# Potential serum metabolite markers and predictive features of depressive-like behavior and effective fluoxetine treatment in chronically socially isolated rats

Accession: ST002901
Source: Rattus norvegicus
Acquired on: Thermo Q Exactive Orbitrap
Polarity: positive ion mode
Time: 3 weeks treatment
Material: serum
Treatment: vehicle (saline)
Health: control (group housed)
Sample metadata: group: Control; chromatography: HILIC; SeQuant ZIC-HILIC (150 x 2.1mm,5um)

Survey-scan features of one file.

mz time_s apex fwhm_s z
138.1050 990 1.2e5 13 -
122.0841 990 1.2e5 23 -
184.1292 990 1.2e5 13 -
167.1038 990 1.1e5 17 -
545.3231 990 1.1e5 13 -
179.0895 990 1.0e5 17 -
87.0783 990 9.9e4 10 -
275.0428 990 9.8e4 13 -
292.1968 990 9.3e4 13 -
83.0519 990 9.3e4 43 -
207.1085 990 8.6e4 17 -
270.0640 990 7.9e4 13 -
857.1244 990 7.4e4 13 -
83.0525 990 6.8e4 56 -
180.0734 990 5.9e4 13 -
222.0853 990 5.5e4 60 -
403.1485 990 5.4e4 13 -
198.0972 990 4.1e4 17 -
156.1381 990 4.1e4 23 -
381.2197 990 3.6e4 17 -
269.2103 990 2.9e4 30 -
119.0601 990 2.2e4 30 -
104.1068 994 1.5e6 30 -
209.1379 994 4.8e4 615 -
117.0656 994 1.8e4 30 -
154.0859 994 1.7e4 26 -
204.1338 997 2.1e5 13 -
252.1336 997 1.2e5 17 -
167.0893 997 3.0e4 33 -
174.1121 997 2.8e4 136 -
134.0597 997 2.6e4 26 -
140.0815 997 2.6e4 155 -
122.0598 997 2.0e4 30 -
168.0158 997 2.0e4 66 -
112.0391 997 1.9e4 17 -
132.1017 1000 1.3e6 96 -
90.0548 1000 1.2e6 50 -
126.1024 1000 5.7e5 17 -
153.0656 1000 4.8e5 17 -
171.0895 1000 2.5e5 13 -
